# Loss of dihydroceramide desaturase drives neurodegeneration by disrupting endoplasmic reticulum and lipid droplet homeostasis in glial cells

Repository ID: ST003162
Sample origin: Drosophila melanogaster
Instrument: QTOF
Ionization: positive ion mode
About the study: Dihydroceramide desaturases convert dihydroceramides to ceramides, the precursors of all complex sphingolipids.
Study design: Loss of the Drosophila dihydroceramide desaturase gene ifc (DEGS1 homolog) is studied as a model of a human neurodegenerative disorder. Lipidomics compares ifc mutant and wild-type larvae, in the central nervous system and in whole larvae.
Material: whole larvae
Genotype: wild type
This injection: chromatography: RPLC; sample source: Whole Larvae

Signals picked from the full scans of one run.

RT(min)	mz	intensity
1.50	283.175	2.4e3
1.50	267.078	1.9e3
1.50	289.090	1.4e3
1.51	124.040	9.9e3
1.51	93.044	9.8e3
1.51	218.078	6.9e3
1.51	100.021	5.5e3
1.51	111.055	3.0e3
1.51	139.051	2.4e3
1.51	181.025	2.2e3
1.52	234.052	8.9e3
1.52	131.091	2.1e3
1.52	94.043	1.8e3
1.52	428.036	1.5e3
1.54	81.044	4.4e3
1.54	85.080	1.6e3
1.54	109.069	1.6e3
1.54	82.052	8.0e3
1.54	152.070	1.5e3
1.54	1051.715	1.5e3
1.54	155.089	1.4e3
1.55	599.389	6.6e3
1.55	526.361	5.6e3
1.55	87.043	2.3e3
1.55	351.242	1.6e3
1.56	300.201	3.4e3
1.56	86.059	2.4e3
1.57	122.095	4.6e3
1.57	189.159	3.5e3
1.57	191.083	1.8e3
1.58	279.137	7.5e3
1.58	298.097	3.2e3
1.58	353.186	1.5e3
1.58	247.093	1.5e3
1.58	227.084	1.5e3
1.58	210.110	1.5e3
1.59	149.073	8.2e3
1.59	882.568	5.8e3
1.59	331.205	4.5e3
1.59	369.160	2.4e3
1.59	245.135	1.9e3
1.59	679.415	1.7e3
1.59	303.173	1.6e3
1.59	256.174	1.5e3
1.59	291.120	1.5e3
1.59	183.096	1.4e3
1.59	259.111	1.4e3
1.59	283.104	1.4e3
1.59	304.211	8.3e3
1.59	233.093	7.0e3
1.59	441.788	5.9e3
1.59	402.284	4.3e3
1.59	531.462	1.9e3
1.59	229.102	1.8e3
1.59	246.180	1.7e3
1.59	418.154	1.7e3
1.59	131.087	1.7e3
1.59	287.089	1.6e3
1.59	201.109	1.6e3
1.59	114.126	1.5e3
1.60	460.139	9.2e3
1.60	343.129	5.5e3
1.60	422.184	5.2e3
1.60	213.110	3.8e3
1.60	115.077	3.3e3
1.60	209.137	2.7e3
1.60	416.227	2.6e3
1.60	380.256	2.3e3
1.60	321.142	2.1e3
1.60	412.195	1.9e3
1.60	227.132	1.3e3
1.61	444.165	6.4e3
1.61	286.201	3.0e3
1.61	374.253	2.4e3
1.61	425.214	1.9e3
1.61	266.236	1.7e3
1.61	438.210	1.7e3
1.61	253.163	1.4e3
1.61	332.207	1.4e3
1.61	347.130	1.4e3
1.62	454.183	2.1e3
1.62	296.185	2.0e3
1.62	229.083	2.0e3
1.62	115.092	1.7e3
1.62	227.174	1.4e3
1.63	172.094	6.8e3
1.63	191.128	2.4e3
1.63	210.169	2.3e3
1.63	243.121	1.7e3
1.64	288.216	8.3e3
1.64	88.076	3.9e3
1.64	135.100	1.7e3
1.64	186.221	1.4e3
1.64	332.243	7.9e3
1.64	57.033	3.3e3
1.64	259.150	1.9e3
1.65	441.189	3.8e3
1.65	330.227	2.7e3
1.65	287.144	2.7e3
1.65	138.090	2.5e3
1.65	255.100	2.3e3
1.65	334.216	2.2e3
1.65	355.154	1.6e3
1.65	129.138	1.4e3
1.66	239.114	5.8e3
1.66	139.096	1.9e3
1.67	112.086	6.1e3
1.67	232.142	4.8e3
1.67	146.165	3.4e3
1.67	160.181	2.3e3
1.67	574.422	1.7e3
1.68	106.086	4.3e3
1.69	249.170	4.4e3
1.69	287.128	3.1e3
1.69	102.092	2.6e3
1.69	231.159	1.8e3
1.69	218.186	1.8e3
1.69	271.152	5.5e3
1.69	299.190	4.7e3
1.69	148.097	3.3e3
1.69	174.160	3.0e3
1.70	239.090	2.8e3
1.70	387.171	2.0e3
1.70	430.244	1.5e3
1.70	317.195	1.4e3
1.71	415.202	8.3e3
1.71	217.107	6.7e3
1.71	255.064	2.1e3
1.71	759.383	1.9e3
1.71	143.118	1.5e3
1.72	242.124	3.8e3
1.72	1117.959	1.8e3
1.73	88.085	2.3e3
1.73	449.163	1.8e3
1.73	1162.185	1.4e3
1.73	344.162	1.4e3
1.74	358.179	3.7e3
1.74	257.057	3.1e3
1.74	570.343	2.0e3
1.74	428.300	1.6e3
1.74	159.081	1.6e3
1.74	123.090	1.6e3
1.74	274.085	1.5e3
1.74	1162.563	1.4e3
1.74	583.378	7.1e3
1.74	233.079	3.0e3
1.74	1165.746	2.5e3
1.75	101.061	3.9e3
1.75	235.154	2.3e3
1.75	267.158	1.5e3
1.76	324.238	5.6e3
1.76	329.193	4.1e3
1.76	257.136	3.0e3
1.76	345.168	2.7e3
1.76	389.255	2.0e3
1.76	273.110	1.6e3
1.76	1242.174	1.4e3
1.78	347.183	5.7e3
1.78	137.056	1.9e3
1.78	1162.311	1.7e3
1.79	326.254	5.7e3
1.79	1118.255	1.4e3
1.79	358.259	9.3e3
1.79	352.219	2.7e3
1.79	126.092	2.5e3
1.79	1118.359	1.4e3
1.80	322.213	1.6e3
1.80	131.110	1.5e3
1.81	301.107	2.0e3
1.82	207.159	7.6e3
1.82	266.173	3.9e3
1.82	245.116	1.7e3
1.82	272.258	1.6e3
1.83	226.180	6.6e3
1.83	282.147	5.6e3
1.83	244.191	4.5e3
1.83	229.144	2.1e3
1.83	288.228	1.6e3
1.83	430.316	6.5e3
1.83	163.132	6.4e3
1.83	89.060	2.9e3
1.83	218.211	2.4e3
1.83	107.071	2.3e3
1.83	185.116	1.9e3
1.84	264.181	6.0e3
1.84	221.175	3.1e3
1.84	97.075	2.5e3
1.84	238.121	1.6e3
1.85	331.152	1.4e3
1.86	382.280	5.2e3
1.86	293.196	2.8e3
1.86	315.178	2.7e3
1.86	405.226	1.8e3
1.86	1162.438	1.5e3
1.86	387.236	1.4e3
1.87	328.249	4.0e3
1.87	243.157	3.5e3
1.87	265.200	3.3e3
1.88	367.269	3.6e3
1.88	101.069	1.9e3
